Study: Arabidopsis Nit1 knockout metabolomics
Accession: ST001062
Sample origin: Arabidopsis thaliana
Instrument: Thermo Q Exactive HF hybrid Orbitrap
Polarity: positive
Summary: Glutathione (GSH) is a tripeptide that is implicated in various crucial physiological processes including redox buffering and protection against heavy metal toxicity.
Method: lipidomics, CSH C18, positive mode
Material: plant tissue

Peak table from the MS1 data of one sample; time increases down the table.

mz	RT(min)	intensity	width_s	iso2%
156.1133	4.13	8.3e5	10	-
776.2328	4.14	4.8e6	2	50
233.1124	4.14	5.2e5	9	-
182.1275	4.14	4.8e5	3	-
910.5570	4.14	4.6e5	3	-
802.5944	4.14	4.4e5	3	-
418.3897	4.15	1.1e6	2	-
791.5542	4.15	8.5e5	4	-
968.6319	4.15	5.1e5	2	-
521.4571	4.15	4.8e5	3	-
214.0742	4.15	4.6e5	8	-
767.4846	4.16	3.7e6	5	-
904.5995	4.16	2.9e6	2	13
188.6313	4.16	1.9e6	4	-
812.5798	4.16	1.1e6	3	-
188.8821	4.16	8.4e5	4	-
893.5900	4.16	6.0e5	3	-
188.6367	4.16	1.2e6	4	-
214.1020	4.16	1.2e6	11	-
698.4752	4.16	6.9e5	3	-
716.5241	4.16	5.9e5	5	-
190.6287	4.16	5.7e5	3	-
188.8874	4.16	5.4e5	3	-
144.1748	4.16	4.6e5	3	-
748.5390	4.16	4.4e5	3	-
160.0230	4.17	5.6e5	11	-
214.1055	4.17	5.4e5	6	-
653.4423	4.17	4.5e5	2	-
670.4691	4.18	4.7e6	2	12
686.4756	4.18	2.5e6	3	-
450.4308	4.18	1.6e6	2	-
300.1448	4.18	8.8e5	12	-
433.3316	4.18	6.8e5	3	-
352.3575	4.18	6.0e5	1	-
143.3694	4.18	4.6e5	3	-
810.5384	4.19	1.9e6	3	-
447.3472	4.19	9.4e5	4	-
191.8895	4.20	3.9e6	2	-
788.5456	4.20	2.7e6	2	-
599.5046	4.20	2.7e6	2	-
146.8640	4.20	1.7e6	2	-
772.5463	4.20	1.3e6	2	-
146.8676	4.20	1.1e6	2	-
340.3578	4.20	1.1e6	3	-
934.5697	4.20	8.0e5	2	-
695.4654	4.20	7.6e5	4	-
235.2060	4.20	7.1e5	2	-
806.5335	4.20	6.2e5	3	-
192.8723	4.20	6.2e5	2	-
159.0112	4.20	5.8e5	16	-
147.1151	4.20	5.4e5	2	-
731.5109	4.20	1.9e6	2	-
808.5555	4.20	1.6e6	2	-
604.4929	4.20	1.4e6	2	-
836.6267	4.20	1.3e6	2	-
788.4786	4.20	8.5e5	2	-
337.2738	4.21	4.3e6	2	-
307.2269	4.21	3.4e6	2	-
547.4722	4.21	2.1e6	2	-
736.5133	4.22	1.9e6	2	-
257.2112	4.24	4.0e6	3	-
125.0000	4.24	1.3e6	2	-
768.9502	4.24	1.2e6	2	-
184.0735	4.25	4.3e6	3	-
439.3786	4.25	2.1e6	3	-
195.8878	4.25	5.3e5	3	-
571.5127	4.25	2.1e6	3	-
239.4045	4.25	1.1e6	2	-
239.4110	4.25	7.5e5	2	-
686.4768	4.26	4.1e6	3	-
961.5883	4.26	2.9e6	2	-
239.1535	4.26	1.6e6	2	-
239.1606	4.26	9.5e5	2	-
429.3730	4.28	2.9e6	2	-
452.3607	4.28	2.1e6	2	-
839.5592	4.28	1.3e6	3	-
451.3576	4.28	3.3e6	2	-
792.9692	4.29	1.9e6	3	-
153.6188	4.29	1.0e6	3	-
215.0878	4.29	8.0e5	4	-
818.5823	4.29	5.9e5	3	-
757.5245	4.29	2.8e6	2	-
153.3677	4.29	2.4e6	4	-
333.2426	4.29	2.2e6	3	-
153.3716	4.29	1.8e6	3	-
862.6408	4.29	1.5e6	3	-
497.3110	4.29	1.5e6	2	-
503.3735	4.29	1.4e6	2	-
261.2213	4.29	1.0e6	4	-
153.6222	4.29	8.0e5	3	-
304.2097	4.30	1.6e6	2	-
543.4055	4.30	1.3e6	2	-
353.2684	4.30	5.7e5	2	-
337.2742	4.31	2.5e6	5	-
819.5714	4.32	2.8e6	4	-
143.3692	4.32	2.1e6	3	-
630.5086	4.32	2.0e6	3	-
190.8796	4.32	7.0e5	2	-
143.6203	4.32	6.4e5	2	-
143.6234	4.32	5.9e5	2	-
